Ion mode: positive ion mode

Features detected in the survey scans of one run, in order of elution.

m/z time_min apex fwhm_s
260.641 7.03 9.6e3 4
520.272 7.03 8.2e3 2
261.137 7.03 4.7e3 3
560.408 7.03 2.1e3 9
464.313 7.03 1.4e4 4
477.227 7.03 3.6e3 4
482.551 7.03 2.5e3 2
269.643 7.03 2.3e3 4
461.265 7.03 2.2e3 4
255.942 7.04 4.6e3 2
522.322 7.04 4.2e3 3
556.441 7.05 2.7e3 4
524.785 7.05 1.3e4 2
562.325 7.05 1.3e4 3
487.279 7.05 1.0e4 3
543.346 7.05 7.6e3 2
323.639 7.05 7.6e3 4
625.312 7.05 7.3e3 3
184.072 7.05 4.5e3 2
546.588 7.05 4.3e3 2
332.626 7.05 3.8e3 4
556.448 7.05 3.0e3 4
614.335 7.05 2.9e3 4
646.276 7.05 2.8e3 3
311.163 7.05 2.4e3 4
290.669 7.06 1.2e4 4
506.360 7.06 8.9e3 4
543.340 7.06 7.8e3 3
370.366 7.06 6.7e3 3
631.327 7.06 6.1e3 3
592.346 7.06 5.3e3 4
626.301 7.06 3.7e3 4
752.515 7.06 3.6e3 25
530.378 7.06 3.3e3 3
294.187 7.06 2.9e3 3
512.413 7.06 2.9e3 4
303.194 7.06 2.8e3 4
630.302 7.06 2.6e3 3
661.448 7.06 2.3e3 4
475.281 7.06 4.0e3 7
315.650 7.06 3.6e3 4
736.421 7.06 3.3e3 3
239.969 7.07 3.6e3 3
169.044 7.07 2.6e3 8
468.440 7.08 3.3e3 2
516.387 7.08 2.7e3 14
229.142 7.09 4.0e3 26
343.787 7.09 2.4e3 18
396.382 7.10 3.7e3 4
273.914 7.10 3.2e3 5
487.212 7.10 2.9e3 5
232.927 7.10 2.6e3 3
280.098 7.10 2.4e3 7
790.552 7.10 2.3e3 12
125.085 7.10 5.4e3 39
429.323 7.10 2.5e3 4
255.945 7.11 5.0e3 4
412.778 7.11 4.1e3 49
341.266 7.12 5.6e3 3
297.240 7.12 3.6e3 5
385.293 7.12 3.2e3 3
441.297 7.13 8.2e3 3
239.966 7.13 4.1e3 3
232.890 7.13 2.5e3 21
273.921 7.13 3.5e3 3
570.473 7.13 2.9e3 3
508.336 7.13 2.8e3 2
343.287 7.14 5.8e3 26
504.342 7.14 3.3e3 3
294.670 7.15 2.9e3 4
398.761 7.15 2.6e3 35
572.367 7.16 4.3e3 4
239.969 7.16 3.9e3 4
225.911 7.16 7.2e3 49
217.107 7.16 5.4e3 8
371.766 7.16 5.0e3 60
450.310 7.16 4.9e3 2
445.335 7.16 2.9e3 31
516.388 7.16 2.8e3 8
359.240 7.16 2.3e3 47
504.347 7.17 3.1e3 2
266.935 7.17 2.3e3 16
399.770 7.18 1.4e4 64
790.560 7.18 2.7e3 2
409.287 7.18 2.2e3 4
218.151 7.19 2.3e3 23
111.091 7.19 2.2e3 4
625.513 7.20 2.1e3 6
409.164 7.20 5.6e3 3
471.135 7.20 3.2e3 4
267.210 7.20 2.6e3 3
706.529 7.20 2.3e3 8
359.150 7.21 1.2e4 3
285.221 7.21 7.8e3 3
325.201 7.21 7.1e3 3
347.195 7.21 3.6e3 3
326.201 7.21 2.7e3 3
327.198 7.21 2.3e3 6
727.562 7.21 3.5e3 7
768.582 7.22 3.5e3 4
300.289 7.22 3.5e3 3
312.327 7.22 2.7e3 4
632.429 7.22 2.5e3 5
392.289 7.22 2.5e3 3
522.247 7.22 6.4e3 3
484.248 7.22 4.0e3 4
526.312 7.22 3.0e3 7
567.275 7.22 2.7e3 4
448.316 7.22 2.6e3 4
261.646 7.22 2.3e3 4
294.315 7.23 9.3e3 3
510.293 7.23 7.8e3 4
461.231 7.23 7.7e3 4
550.278 7.23 4.7e3 2
735.411 7.23 3.3e3 4
534.304 7.23 3.3e3 3
485.307 7.23 2.5e3 3
753.520 7.23 2.3e3 14
445.268 7.24 4.3e3 3
530.359 7.24 2.8e3 4
572.261 7.24 2.4e3 4
508.374 7.24 1.2e4 3
733.402 7.24 3.1e3 2
410.762 7.24 2.8e3 18
502.257 7.24 2.4e3 2
388.394 7.25 5.0e3 4
100.957 7.25 5.0e3 74
510.395 7.25 2.1e3 4
239.969 7.26 2.6e3 3
229.139 7.26 4.1e3 3
374.299 7.26 2.3e3 5
747.610 7.26 2.1e3 4
445.122 7.27 3.2e3 3
501.084 7.27 2.2e3 3
217.107 7.27 5.5e3 3
282.281 7.27 3.3e3 5
445.116 7.27 3.2e3 3
317.178 7.28 8.2e3 3
335.154 7.29 4.6e3 3
482.419 7.29 9.4e3 3
372.268 7.29 2.8e3 2
362.237 7.30 3.5e3 17
125.083 7.31 5.8e3 4
751.410 7.31 5.6e3 3
560.414 7.31 2.4e3 16
727.572 7.31 2.2e3 3
492.345 7.32 1.1e4 4
400.272 7.32 6.3e3 35
733.547 7.32 2.2e3 5
377.265 7.33 6.2e3 3
337.272 7.33 5.6e3 4
439.235 7.33 4.5e3 3
785.581 7.33 3.7e3 13
844.535 7.33 2.8e3 56
372.272 7.33 2.6e3 12
217.104 7.33 5.6e3 3
263.237 7.33 5.6e3 4
355.282 7.33 3.9e3 8
182.961 7.33 3.6e3 88
239.962 7.33 2.2e3 2
413.270 7.34 5.8e3 45
340.397 7.34 4.5e3 5
245.227 7.34 2.8e3 3
534.390 7.35 2.2e3 28
236.070 7.35 2.1e3 5
478.328 7.35 7.6e3 51
407.260 7.36 4.8e3 10
340.390 7.36 3.9e3 4
258.133 7.36 2.6e3 2
217.107 7.37 5.9e3 3
311.257 7.37 2.6e3 7
391.779 7.37 2.3e3 59
314.276 7.37 3.4e3 11
752.517 7.38 5.5e3 15
326.305 7.38 3.3e3 4
410.761 7.38 2.8e3 12
560.407 7.38 2.2e3 4
111.092 7.39 2.5e3 10
504.341 7.39 3.3e3 9
713.443 7.39 2.3e3 19
305.246 7.39 2.3e3 2
601.516 7.39 2.2e3 40
412.778 7.40 3.6e3 14
284.910 7.40 2.3e3 2
201.976 7.40 3.0e3 74
384.307 7.42 3.0e3 24
492.344 7.42 1.1e4 3
400.770 7.42 2.8e3 58
258.130 7.43 2.9e3 6
628.536 7.43 2.4e3 45
308.191 7.43 2.4e3 3
546.484 7.44 3.0e3 17
768.586 7.46 5.6e3 3
601.521 7.46 2.1e3 3
351.217 7.46 1.0e4 3
435.180 7.46 6.7e3 3
293.225 7.46 3.5e3 3
747.609 7.46 3.5e3 2
735.582 7.46 2.8e3 15
497.151 7.46 2.7e3 3
